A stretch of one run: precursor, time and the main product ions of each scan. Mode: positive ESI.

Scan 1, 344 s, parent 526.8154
526.8166/100;
524.7791/14;
524.2791/13;
474.7411/11;
442.2642/10;
441.7624/25;
425.2089/10;
269.1642/21;
229.1541/87;
213.1231/23;
197.1278/10;
169.1329/10;
120.0788/11;
116.0693/24

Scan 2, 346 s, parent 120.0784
120.0800/12;
118.0841/6;
118.0569/7;
117.0566/6;
109.9386/6;
106.0468/6;
105.0728/3;
105.0428/19;
104.0570/8;
103.1102/2;
103.0527/100;
95.0485/12

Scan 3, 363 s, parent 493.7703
480.2815/8;
422.2426/5;
399.2020/11;
379.6967/8;
365.2177/16;
337.2232/15;
333.1808/7;
263.1387/14;
245.1282/9;
235.1438/25;
217.1333/6;
183.1486/6;
136.0744/16;
116.0691/100

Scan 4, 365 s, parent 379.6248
377.2821/40;
376.7763/44;
376.2805/31;
376.2227/40;
375.9479/38;
373.2913/63;
372.9572/81;
340.2595/80;
276.7085/31;
257.1964/44;
248.2005/34;
229.1539/70;
129.1011/100;
116.0686/38

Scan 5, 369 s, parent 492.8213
492.8214/55;
435.7909/7;
435.2901/18;
421.2925/8;
385.2938/7;
379.2963/16;
378.9621/22;
378.7467/9;
330.7225/9;
330.2211/29;
316.2240/20;
260.1833/10;
235.1436/9;
116.0691/100

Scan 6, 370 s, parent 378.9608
378.9616/100;
377.2800/2;
376.7790/5;
373.2907/11;
372.9579/12;
367.2829/2;
364.9455/2;
354.2702/1;
338.3048/2;
295.2260/2;
294.8921/4;
257.1969/4;
129.1008/11;
95.0835/2

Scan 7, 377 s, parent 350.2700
346.2562/11;
344.9279/12;
341.6968/14;
341.1961/36;
340.7015/24;
332.6909/10;
332.1891/21;
278.1442/14;
241.1542/19;
207.1015/21;
206.1177/11;
129.1010/18;
127.1101/100;
109.0994/11

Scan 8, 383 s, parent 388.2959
388.2921/24;
385.9702/22;
385.2899/34;
384.9574/25;
342.1804/49;
277.1540/84;
273.1591/43;
199.1438/37;
198.1351/22;
188.1434/66;
184.1380/26;
171.1486/25;
132.1007/91;
120.0794/100

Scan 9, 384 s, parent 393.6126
391.2409/17;
390.2382/64;
385.2921/34;
379.2845/59;
378.9496/100;
373.2777/18;
372.9461/26;
370.2869/24;
369.9526/67;
363.9463/24;
277.1538/31;
273.1598/18;
188.1434/19;
129.1008/35

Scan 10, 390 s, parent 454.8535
454.8543/10;
453.3415/8;
439.3274/9;
396.8012/10;
348.7782/9;
340.2591/29;
327.2468/19;
326.2436/100;
255.1701/14;
227.1748/11;
213.1593/25;
185.1644/18;
142.0850/58;
114.0897/18

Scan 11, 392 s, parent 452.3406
439.3262/9;
396.7996/13;
348.7773/8;
340.2588/36;
327.2468/22;
326.2433/100;
276.7090/9;
255.1696/12;
227.1750/13;
213.1591/22;
185.1647/17;
142.0849/51;
114.0897/21;
100.1101/8

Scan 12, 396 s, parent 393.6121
390.7769/28;
389.9695/40;
385.7935/37;
385.2918/100;
379.2844/71;
378.9495/94;
372.9467/51;
370.2884/27;
369.9519/92;
363.9475/26;
333.2518/32;
310.2738/36;
276.7094/31;
129.1009/98

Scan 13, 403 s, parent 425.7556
425.7549/25;
422.2623/5;
410.2960/10;
409.2914/54;
368.2728/4;
367.2693/14;
279.1342/8;
212.1755/5;
165.0962/7;
164.0928/100;
141.1119/4;
129.1005/10;
116.0686/4;
99.0900/14

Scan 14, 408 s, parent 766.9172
765.3841/69;
764.3868/100;
636.9547/50;
623.9506/85;
590.9271/82;
582.4559/92;
581.9537/100;
326.2422/76;
326.2103/50;
230.1143/70;
229.1544/95;
216.0976/51;
215.1381/78;
116.0692/86

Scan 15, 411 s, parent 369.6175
367.9441/17;
365.9523/26;
364.2845/24;
363.9469/39;
362.7735/42;
362.2726/100;
310.2719/17;
257.1963/30;
250.1842/20;
147.1107/20;
129.1009/91;
116.0682/19;
109.0994/14;
95.0840/19

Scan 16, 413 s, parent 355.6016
351.2651/10;
349.9325/11;
349.2630/12;
345.2270/11;
294.8940/15;
294.1640/12;
290.2198/17;
257.1968/43;
241.1546/10;
164.0926/14;
151.0857/20;
130.1030/10;
129.1004/100;
109.0991/10

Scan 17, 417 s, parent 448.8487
448.8484/100;
446.3059/18;
445.3067/15;
440.3453/10;
427.3019/15;
385.2950/10;
370.2876/10;
326.2433/9;
310.2725/10;
257.1969/21;
164.0929/11;
151.0855/68;
129.1006/52;
116.0692/30

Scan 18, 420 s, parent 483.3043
483.3043/100;
469.3091/27;
465.3540/14;
394.2855/20;
388.2812/16;
385.2905/18;
370.2252/15;
329.1825/30;
312.2867/18;
227.1761/16;
199.1792/18;
187.1075/13;
129.1011/39;
116.0695/28

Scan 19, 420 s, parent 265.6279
191.0860/6;
165.0957/5;
164.0930/100;
149.0682/4;
129.1004/9;
121.0964/3;
121.0842/5;
121.0475/4;
120.0792/65;
120.0410/3;
107.0838/3;
104.0578/3;
103.0525/22;
95.0836/6

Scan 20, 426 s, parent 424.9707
424.9711/100;
423.3031/35;
422.9721/45;
422.3017/37;
421.9649/23;
421.3033/53;
420.9697/51;
418.9667/17;
416.9679/14;
414.9648/13;
249.0906/14;
164.0948/16;
129.1012/43;
116.0692/17

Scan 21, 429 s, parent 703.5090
566.4254/25;
454.3455/21;
453.3434/62;
439.3284/13;
341.2628/16;
340.2589/94;
327.2467/25;
326.2428/100;
227.1744/13;
213.1592/18;
210.1491/18;
196.1335/20;
185.1642/13;
142.0850/9

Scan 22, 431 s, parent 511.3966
509.3548/13;
453.3401/13;
439.3298/20;
413.1821/25;
377.7949/27;
340.2596/25;
327.2473/33;
326.2446/100;
276.7100/12;
213.1604/21;
142.0850/30;
133.0849/11;
129.1006/19;
116.0697/26

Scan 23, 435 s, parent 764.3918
764.3951/100;
726.3847/12;
651.3115/12;
603.9639/6;
530.2590/11;
512.2520/12;
495.2443/12;
494.2413/14;
413.1812/12;
396.1732/9;
395.1702/11;
312.1356/9;
257.1967/7;
129.1013/15

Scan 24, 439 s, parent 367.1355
367.1363/81;
281.0992/31;
250.1438/8;
232.1329/10;
215.1064/11;
200.1029/8;
195.0624/18;
159.0441/11;
148.0825/12;
147.0794/100;
130.0707/6;
129.1010/27;
129.0682/39;
119.0839/6

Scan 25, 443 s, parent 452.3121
452.3132/100;
449.9821/8;
449.8588/11;
448.9799/20;
448.3120/42;
447.3151/22;
446.9820/35;
446.3083/15;
442.9748/7;
442.3091/8;
312.2907/8;
151.0860/16;
129.1010/18;
116.0688/8

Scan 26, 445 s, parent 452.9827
452.9830/100;
451.3147/18;
450.9801/27;
449.3121/8;
448.9776/14;
448.3162/7;
447.9813/6;
447.3143/19;
446.9774/33;
446.3105/22;
442.9788/7;
151.0860/21;
129.1005/19;
116.0687/7

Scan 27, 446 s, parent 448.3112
448.3121/100;
446.3083/32;
445.9799/17;
445.6524/13;
445.3111/10;
442.3093/28;
441.9702/15;
441.3075/7;
312.2883/7;
221.0953/11;
164.0927/7;
151.0850/12;
129.1008/16;
116.0701/8

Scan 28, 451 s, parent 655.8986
604.9379/25;
554.3521/31;
494.2390/33;
488.3103/26;
442.2668/33;
441.2697/86;
405.2037/33;
342.2029/100;
329.1819/80;
314.2060/23;
243.1336/30;
225.1219/34;
187.1061/26;
133.0845/25

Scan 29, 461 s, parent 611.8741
611.8738/100;
342.2030/14;
328.1843/21;
326.2428/40;
319.0920/35;
297.1086/18;
258.1431/40;
232.1284/17;
229.1542/15;
213.1598/14;
177.1125/17;
147.1006/13;
142.0851/17;
133.0839/41

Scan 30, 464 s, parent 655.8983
554.3526/28;
538.3960/38;
442.2685/36;
441.2691/59;
425.3113/75;
330.1866/15;
329.1845/69;
328.1859/85;
326.2447/31;
312.2277/100;
300.1916/38;
187.1081/23;
133.0848/16;
129.1008/15

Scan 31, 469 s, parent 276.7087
248.1283/4;
235.1112/14;
220.0875/100;
205.0997/17;
204.0932/4;
203.0845/12;
202.0763/5;
192.0935/40;
191.0859/6;
164.0931/26;
151.0857/5;
129.1003/11;
120.0794/27;
95.0836/4

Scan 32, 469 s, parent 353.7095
326.2434/30;
276.7089/10;
257.1977/21;
249.0900/22;
221.0963/27;
220.1671/15;
196.1327/13;
193.1000/31;
151.0860/14;
144.0793/19;
129.1012/100;
127.1106/13;
109.0994/11;
95.0846/13

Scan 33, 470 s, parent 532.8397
532.8411/73;
452.3153/48;
448.3123/41;
447.9755/63;
446.9807/36;
413.1807/45;
326.2426/35;
213.1605/34;
177.1111/36;
142.0848/78;
133.0846/100;
129.1004/52;
124.0796/55;
102.0658/40

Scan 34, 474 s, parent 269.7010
267.1930/100;
267.1205/29;
266.1177/29;
252.2353/55;
230.1911/26;
220.1139/32;
205.0983/42;
203.0851/34;
193.1002/47;
190.0785/26;
144.0802/24;
128.0718/26;
115.0549/70;
105.0311/24

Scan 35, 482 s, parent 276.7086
249.1106/10;
248.1064/100;
230.0961/8;
220.1122/33;
220.0880/59;
213.1594/9;
205.1010/19;
203.0855/20;
192.0933/21;
189.0785/49;
185.1646/13;
174.0552/28;
150.1288/17;
114.0900/10

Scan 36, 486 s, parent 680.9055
680.9063/36;
678.9735/100;
678.4741/59;
677.9661/59;
469.3011/34;
370.2324/68;
344.1819/24;
328.2505/20;
253.1545/34;
177.1109/46;
133.0847/91;
129.1012/21;
124.0789/57;
102.0657/27

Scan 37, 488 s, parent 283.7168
221.0917/15;
220.0880/100;
219.0806/10;
205.1005/19;
204.0923/20;
203.0847/24;
202.0771/14;
193.0965/17;
192.0926/87;
191.0856/41;
190.0773/7;
142.0399/6;
115.0529/8;
109.1001/6

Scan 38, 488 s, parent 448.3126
448.3126/100;
446.3084/8;
445.6537/2;
444.3070/2;
443.3098/3;
442.9769/5;
442.3096/15;
441.9745/4;
373.2485/2;
372.9149/3;
312.2881/5;
310.2737/4;
221.0956/3;
129.1011/7

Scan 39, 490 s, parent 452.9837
452.9833/100;
451.3146/6;
450.9778/6;
449.3151/6;
448.9805/19;
447.3119/7;
446.9785/16;
446.3084/13;
443.3131/5;
442.9802/5;
377.9219/5;
310.2744/6;
221.0946/6;
129.1006/11

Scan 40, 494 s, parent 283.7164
240.2325/12;
235.1119/15;
227.1734/8;
221.0915/20;
220.0879/100;
213.1598/10;
205.1004/23;
204.0907/11;
203.0852/11;
199.1797/9;
192.0930/27;
157.1368/24;
114.0900/8;
100.1102/40

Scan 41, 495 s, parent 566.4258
566.4277/44;
453.3410/30;
341.2615/19;
340.2586/100;
196.1329/80;
177.1122/30;
146.0927/25;
142.0843/19;
133.0845/65;
131.0871/20;
124.0788/22;
109.0734/23;
102.0656/29;
100.1105/39

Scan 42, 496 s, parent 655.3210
406.2050/22;
405.2015/100;
177.1123/29;
153.1006/15;
146.0928/15;
133.0843/56;
131.0867/10;
129.0996/8;
129.0914/8;
128.0694/17;
124.0796/18;
109.0742/13;
103.0740/8;
102.0657/20

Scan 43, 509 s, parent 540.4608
540.4608/24;
509.3348/28;
502.3264/38;
453.3203/36;
452.9858/34;
448.3131/30;
221.0944/19;
193.1010/23;
177.1120/28;
133.0843/100;
129.1006/69;
124.0794/49;
109.0733/24;
102.0657/41

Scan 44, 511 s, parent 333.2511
333.2516/7;
327.2463/16;
326.2433/100;
277.2111/11;
276.7096/46;
255.1697/4;
220.1678/83;
213.1598/31;
196.1329/26;
185.1647/15;
164.1274/5;
150.1285/29;
142.0853/26;
114.0900/27

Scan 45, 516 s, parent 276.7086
235.1117/20;
220.0883/100;
213.1574/11;
206.1683/6;
205.1012/19;
204.0926/6;
203.0854/11;
196.1338/9;
192.0934/28;
186.1679/5;
185.1640/21;
150.1284/13;
144.0789/5;
114.0896/18

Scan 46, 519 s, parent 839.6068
679.5113/11;
567.4309/10;
566.4268/31;
454.3457/10;
453.3432/38;
440.3304/8;
439.3277/26;
341.2621/5;
340.2590/31;
327.2466/19;
326.2435/100;
213.1592/11;
210.1482/13;
196.1328/9

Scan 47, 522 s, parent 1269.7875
1269.7909/42;
674.4095/41;
610.4187/32;
597.4049/31;
596.4015/78;
573.3596/49;
497.3318/25;
484.3193/28;
483.3177/92;
472.3129/48;
384.2476/48;
370.2333/48;
359.2285/66;
246.1445/100

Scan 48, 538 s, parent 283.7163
235.1114/17;
221.0914/19;
220.0881/100;
206.1025/5;
205.1007/12;
204.0919/5;
203.0853/15;
202.0790/4;
193.0981/6;
192.0929/30;
191.0861/5;
164.0930/14;
120.0793/6;
105.0316/4

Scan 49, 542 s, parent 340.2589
340.2600/10;
336.1277/11;
327.2461/16;
326.2442/100;
277.2101/17;
276.7090/64;
220.1669/88;
213.1598/19;
196.1325/19;
150.1289/25;
142.0844/16;
129.1010/9;
114.0901/17;
100.1102/31

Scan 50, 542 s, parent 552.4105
552.4126/31;
439.3256/34;
327.2481/22;
326.2436/70;
196.1325/52;
177.1118/44;
147.0994/21;
133.0845/100;
131.0863/48;
129.0918/23;
124.0793/30;
109.0738/24;
103.0742/22;
102.0657/27

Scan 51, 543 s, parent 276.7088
263.1110/7;
249.0908/25;
235.1115/16;
231.0800/9;
221.0953/47;
220.0881/100;
205.1019/25;
203.0861/26;
193.1012/39;
192.0932/25;
164.0929/10;
143.0475/11;
115.0527/14;
105.0316/19

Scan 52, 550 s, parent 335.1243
335.1263/100;
274.1577/47;
239.1149/30;
231.1814/30;
224.1069/31;
214.1580/31;
213.1592/33;
166.0787/32;
159.0588/34;
151.0866/54;
129.1006/79;
114.0917/58;
97.1016/33;
95.0841/46

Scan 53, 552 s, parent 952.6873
792.5936/10;
679.5121/17;
567.4326/9;
566.4273/25;
552.4135/19;
453.3450/27;
440.3297/14;
439.3282/40;
340.2593/41;
327.2465/22;
326.2430/100;
213.1588/11;
210.1498/9;
196.1325/10

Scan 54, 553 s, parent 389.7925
340.2566/13;
326.2435/75;
276.7093/40;
255.1712/14;
227.1766/13;
220.1681/79;
213.1590/39;
196.1333/41;
185.1639/29;
150.1283/31;
149.0219/10;
142.0849/100;
129.0995/11;
114.0901/91

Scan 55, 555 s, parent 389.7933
389.7928/37;
340.2583/15;
333.7525/36;
333.2517/98;
327.2462/13;
326.2430/63;
277.2116/27;
276.7096/100;
255.1703/13;
220.1673/84;
213.1596/24;
196.1317/28;
142.0854/39;
114.0897/25

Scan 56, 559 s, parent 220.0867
220.0871/3;
193.0957/4;
192.0914/34;
191.0851/100;
190.0769/14;
189.0697/15;
165.0697/10;
115.0526/2

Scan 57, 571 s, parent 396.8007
341.2638/25;
340.7600/19;
340.2596/100;
326.2453/43;
284.2188/15;
283.7169/65;
276.7107/19;
227.1749/53;
213.1584/12;
196.1320/19;
185.1637/16;
142.0841/31;
114.0890/22;
100.1113/16

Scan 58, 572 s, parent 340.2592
325.2559/17;
324.2525/57;
303.0988/16;
283.7187/11;
278.2499/11;
263.1064/14;
227.1763/15;
220.1674/11;
220.0878/53;
205.0987/17;
132.1008/100;
123.1159/10;
109.0985/15;
95.0832/20

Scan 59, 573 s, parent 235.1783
221.0922/27;
220.0884/100;
219.0825/26;
204.0867/36;
203.0836/98;
202.0772/83;
192.0931/72;
191.0854/23;
165.0682/24;
161.0941/41;
149.0604/40;
115.0530/51;
105.0678/26;
105.0312/37

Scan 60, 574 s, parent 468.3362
439.3263/52;
407.7919/58;
351.2504/34;
340.2618/56;
326.2432/100;
287.7027/52;
257.1625/37;
213.1599/99;
185.1646/92;
185.0788/58;
129.1016/65;
114.0894/46;
100.1105/33;
95.0829/58

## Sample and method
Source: Xenorhabdus
MS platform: impact
Preparation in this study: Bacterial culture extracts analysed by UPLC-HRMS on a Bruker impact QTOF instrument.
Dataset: Xenorhabdus Photorhabdus GoetheUni
